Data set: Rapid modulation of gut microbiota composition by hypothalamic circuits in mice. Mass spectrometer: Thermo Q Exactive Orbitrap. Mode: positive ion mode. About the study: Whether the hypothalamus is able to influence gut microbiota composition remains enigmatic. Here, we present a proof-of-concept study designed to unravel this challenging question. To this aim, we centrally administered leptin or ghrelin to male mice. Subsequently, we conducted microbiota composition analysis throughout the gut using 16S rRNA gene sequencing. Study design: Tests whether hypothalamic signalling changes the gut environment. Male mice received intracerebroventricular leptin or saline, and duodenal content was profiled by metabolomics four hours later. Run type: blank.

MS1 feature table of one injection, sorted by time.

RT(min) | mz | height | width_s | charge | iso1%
9.78 | 141.958 | 1.3e5 | 61 | - | -
9.78 | 241.002 | 9.2e4 | 61 | - | -
9.78 | 126.066 | 7.5e4 | 77 | - | -
9.78 | 341.924 | 6.5e4 | 35 | - | -
9.78 | 201.976 | 5.9e4 | 97 | - | -
9.78 | 214.987 | 4.1e4 | 29 | - | -
9.78 | 243.002 | 4.0e4 | 26 | - | -
9.78 | 261.130 | 3.7e4 | 55 | - | -
9.78 | 211.987 | 3.5e4 | 32 | - | -
9.78 | 171.959 | 3.1e4 | 32 | - | -
9.78 | 195.005 | 2.9e4 | 45 | - | -
9.78 | 222.016 | 2.6e4 | 26 | - | -
9.78 | 104.037 | 1.8e4 | 48 | - | -
9.83 | 88.039 | 4.1e5 | 58 | - | -
9.83 | 139.050 | 3.6e5 | 42 | - | -
9.83 | 74.060 | 3.0e5 | 61 | - | -
9.83 | 157.097 | 2.1e5 | 13 | - | -
9.83 | 164.128 | 1.3e5 | 13 | - | -
9.83 | 155.129 | 5.3e4 | 51 | - | -
9.83 | 299.182 | 4.3e4 | 39 | - | -
9.83 | 157.006 | 4.1e4 | 84 | - | -
9.83 | 105.046 | 3.0e4 | 22 | - | -
9.83 | 153.065 | 1.9e4 | 22 | - | -
9.88 | 129.077 | 3.8e5 | 13 | - | -
9.88 | 142.111 | 1.2e5 | 94 | - | -
9.88 | 62.060 | 7.0e4 | 45 | - | -
9.88 | 92.071 | 6.6e4 | 45 | - | -
9.88 | 137.107 | 6.0e4 | 39 | - | -
9.88 | 158.093 | 2.8e4 | 45 | - | -
9.88 | 84.044 | 2.6e4 | 52 | - | -
9.88 | 251.185 | 2.3e4 | 45 | - | -
9.88 | 175.110 | 2.3e4 | 16 | - | -
9.88 | 213.098 | 2.2e4 | 22 | - | -
9.94 | 60.045 | 4.1e5 | 29 | - | -
9.94 | 76.076 | 3.4e5 | 16 | - | -
9.94 | 190.102 | 3.0e5 | 13 | - | -
9.94 | 129.092 | 2.9e5 | 13 | - | -
9.94 | 193.115 | 2.8e5 | 13 | - | -
9.94 | 124.085 | 2.7e5 | 13 | - | -
9.94 | 292.033 | 2.6e5 | 13 | - | -
9.94 | 236.072 | 2.6e5 | 13 | - | -
9.94 | 182.081 | 2.3e5 | 13 | - | -
9.94 | 129.064 | 1.9e5 | 10 | - | -
9.94 | 122.096 | 1.7e5 | 42 | - | -
9.94 | 270.085 | 1.6e5 | 13 | - | -
9.94 | 214.090 | 1.4e5 | 13 | - | -
9.94 | 215.111 | 1.4e5 | 13 | - | -
9.94 | 333.058 | 1.3e5 | 29 | - | -
9.94 | 102.066 | 1.1e5 | 48 | - | -
9.94 | 120.081 | 1.1e5 | 29 | - | -
9.94 | 152.107 | 6.0e4 | 16 | - | -
9.94 | 119.082 | 4.0e4 | 26 | - | -
9.94 | 143.093 | 3.8e4 | 45 | - | -
9.94 | 170.092 | 3.5e4 | 35 | - | -
9.94 | 169.097 | 3.0e4 | 39 | - | -
9.94 | 188.958 | 2.9e4 | 74 | - | -
9.94 | 91.029 | 2.5e4 | 239 | - | -
9.94 | 224.185 | 2.2e4 | 48 | - | -
9.94 | 132.066 | 2.2e4 | 19 | - | -
9.94 | 70.065 | 2.0e4 | 35 | - | -
9.94 | 168.077 | 1.8e4 | 71 | - | -
9.94 | 141.159 | 1.8e4 | 16 | - | -
9.99 | 323.031 | 2.2e5 | 16 | - | -
9.99 | 282.004 | 1.3e5 | 16 | - | -
9.99 | 303.986 | 5.4e4 | 16 | - | -
9.99 | 345.013 | 4.7e4 | 16 | - | -
9.99 | 172.153 | 3.7e4 | 61 | - | -
9.99 | 284.001 | 3.7e4 | 13 | - | -
9.99 | 198.004 | 2.5e4 | 19 | - | -
10.05 | 172.956 | 2.4e5 | 13 | - | -
10.05 | 101.071 | 7.9e4 | 19 | - | -
10.05 | 87.067 | 4.0e4 | 19 | - | -
10.05 | 159.077 | 3.2e4 | 19 | - | -
10.05 | 130.081 | 1.9e4 | 16 | - | -
10.10 | 253.007 | 2.8e5 | 19 | - | -
10.10 | 83.081 | 1.6e5 | 26 | - | -
10.10 | 104.071 | 1.3e5 | 80 | - | -
10.10 | 138.055 | 2.7e4 | 32 | - | -
10.15 | 150.112 | 3.5e5 | 13 | - | -
10.15 | 60.045 | 2.9e5 | 16 | - | -
10.15 | 145.108 | 2.0e5 | 22 | - | -
10.15 | 234.077 | 8.1e4 | 52 | - | -
10.15 | 145.979 | 5.9e4 | 74 | - | -
10.15 | 151.123 | 5.9e4 | 19 | - | -
10.15 | 274.989 | 5.7e4 | 16 | - | -
10.15 | 146.984 | 3.7e4 | 22 | - | -
10.15 | 151.087 | 3.0e4 | 87 | - | -
10.15 | 71.060 | 2.8e4 | 67 | - | -
10.15 | 84.056 | 2.2e4 | 71 | - | -
10.15 | 305.157 | 1.5e4 | 39 | - | -
10.21 | 263.036 | 3.0e5 | 13 | - | -
10.21 | 200.062 | 2.7e5 | 13 | - | -
10.21 | 212.095 | 2.1e5 | 84 | - | -
10.21 | 166.048 | 2.0e5 | 13 | - | -
10.21 | 160.040 | 1.6e5 | 13 | - | -
10.21 | 222.009 | 1.3e5 | 13 | - | -
10.21 | 120.078 | 1.1e5 | 13 | - | -
10.21 | 98.060 | 7.9e4 | 42 | - | -
10.21 | 105.066 | 5.7e4 | 13 | - | -
10.21 | 103.061 | 5.4e4 | 16 | - | -
10.21 | 147.977 | 4.3e4 | 74 | - | -
10.21 | 131.118 | 3.6e4 | 26 | - | -
10.21 | 222.112 | 3.4e4 | 48 | - | -
10.21 | 104.037 | 2.4e4 | 283 | - | -
10.26 | 66.034 | 2.7e5 | 35 | - | -
10.26 | 106.086 | 1.6e5 | 16 | - | -
10.26 | 80.050 | 1.4e5 | 579 | - | -
10.26 | 82.053 | 8.8e4 | 39 | - | -
10.26 | 355.039 | 8.1e4 | 19 | - | -
10.26 | 92.037 | 7.0e4 | 380 | - | -
10.26 | 132.077 | 5.6e4 | 19 | - | -
10.26 | 129.066 | 5.5e4 | 32 | - | -
10.26 | 182.022 | 5.1e4 | 16 | - | -
10.26 | 331.000 | 5.0e4 | 13 | - | -
10.26 | 284.994 | 4.2e4 | 13 | - | -
10.26 | 169.061 | 2.0e4 | 26 | - | -
10.26 | 115.076 | 1.9e4 | 19 | - | -
10.31 | 225.207 | 6.6e4 | 68 | - | -
10.31 | 109.072 | 6.0e4 | 665 | - | -
10.31 | 198.004 | 1.4e4 | 20 | - | -
10.37 | 96.922 | 1.6e5 | 32 | - | -
10.37 | 98.919 | 5.0e4 | 39 | - | -
10.37 | 250.051 | 2.6e4 | 52 | - | -
10.37 | 243.002 | 2.3e4 | 42 | - | -
10.42 | 210.134 | 1.1e5 | 13 | - | -
10.42 | 112.896 | 7.6e4 | 23 | - | -
10.42 | 293.884 | 5.3e4 | 23 | - | -
10.42 | 164.967 | 4.4e4 | 42 | - | -
10.42 | 125.939 | 4.0e4 | 45 | - | -
10.42 | 150.940 | 2.4e4 | 23 | - | -
10.42 | 144.138 | 2.2e4 | 39 | - | -
10.42 | 309.870 | 2.1e4 | 13 | - | -
10.42 | 230.915 | 1.7e4 | 29 | - | -
10.42 | 179.118 | 1.2e4 | 29 | - | -
10.47 | 266.877 | 3.3e4 | 45 | - | -
10.47 | 141.913 | 2.7e4 | 16 | - | -
10.53 | 139.915 | 2.4e5 | 20 | - | -
10.53 | 127.123 | 1.2e5 | 13 | - | -
10.53 | 224.892 | 8.3e4 | 20 | - | -
10.53 | 197.874 | 4.9e4 | 20 | - | -
10.53 | 183.897 | 4.5e4 | 45 | - | -
10.53 | 122.925 | 3.2e4 | 13 | - | -
10.53 | 282.851 | 2.9e4 | 39 | - | -
10.53 | 114.893 | 2.8e4 | 20 | - | -
10.53 | 196.868 | 2.0e4 | 20 | - | -
10.53 | 151.035 | 2.0e4 | 42 | - | -
10.53 | 199.871 | 1.9e4 | 13 | - | -
10.53 | 158.922 | 1.7e4 | 16 | - | -
10.53 | 243.890 | 1.4e4 | 20 | - | -
10.53 | 115.050 | 1.1e4 | 23 | - | -
10.58 | 208.918 | 1.4e5 | 49 | - | -
10.58 | 181.899 | 9.2e4 | 29 | - | -
10.58 | 215.891 | 2.3e4 | 23 | - | -
10.58 | 91.042 | 1.9e4 | 52 | - | -
10.58 | 215.979 | 1.8e4 | 42 | - | -
10.58 | 234.910 | 1.8e4 | 39 | - | -
10.58 | 141.159 | 1.4e4 | 26 | - | -
10.58 | 242.910 | 1.4e4 | 20 | - | -
10.58 | 144.113 | 1.3e4 | 23 | - | -
10.64 | 83.081 | 1.6e5 | 45 | - | -
10.64 | 82.053 | 7.4e4 | 32 | - | -
10.64 | 162.112 | 4.9e4 | 29 | - | -
10.64 | 293.896 | 3.1e4 | 45 | - | -
10.64 | 215.984 | 2.1e4 | 29 | - | -
10.64 | 217.980 | 2.0e4 | 23 | - | -
10.64 | 198.978 | 1.9e4 | 26 | - | -
10.64 | 265.872 | 1.7e4 | 26 | - | -
10.64 | 200.997 | 1.7e4 | 42 | - | -
10.64 | 155.974 | 1.5e4 | 39 | - | -
10.64 | 268.874 | 1.5e4 | 36 | - | -
10.64 | 203.971 | 1.5e4 | 42 | - | -
10.64 | 223.015 | 1.3e4 | 20 | - | -
10.64 | 97.067 | 1.3e4 | 20 | - | -
10.64 | 74.114 | 1.2e4 | 68 | - | -
10.64 | 121.040 | 1.2e4 | 23 | - | -
10.64 | 143.120 | 1.2e4 | 23 | - | -
10.69 | 165.926 | 1.4e5 | 23 | - | -
10.69 | 96.057 | 6.8e4 | 71 | - | -
10.69 | 277.910 | 6.7e4 | 52 | - | -
10.69 | 240.944 | 4.0e4 | 23 | - | -
10.69 | 167.923 | 4.0e4 | 39 | - | -
10.69 | 64.014 | 3.5e4 | 26 | - | -
10.69 | 341.923 | 2.7e4 | 36 | - | -
10.69 | 196.004 | 2.5e4 | 55 | - | -
10.69 | 227.916 | 2.1e4 | 42 | - | -
10.69 | 121.059 | 2.1e4 | 273 | - | -
10.69 | 208.949 | 2.0e4 | 45 | - | -
10.69 | 368.884 | 1.8e4 | 26 | - | -
10.69 | 301.205 | 1.6e4 | 78 | - | -
10.69 | 115.123 | 1.5e4 | 23 | - | -
10.69 | 351.854 | 1.5e4 | 39 | - | -
10.69 | 185.989 | 1.1e4 | 26 | - | -
10.75 | 62.060 | 2.5e5 | 13 | - | -
10.75 | 74.060 | 2.3e5 | 68 | - | -
10.75 | 69.045 | 1.7e5 | 107 | - | -
10.75 | 133.982 | 3.7e4 | 26 | - | -
10.75 | 136.087 | 3.6e4 | 52 | - | -
10.75 | 199.917 | 2.9e4 | 45 | - | -
10.75 | 226.936 | 2.4e4 | 42 | - | -
10.75 | 142.948 | 2.3e4 | 52 | - | -
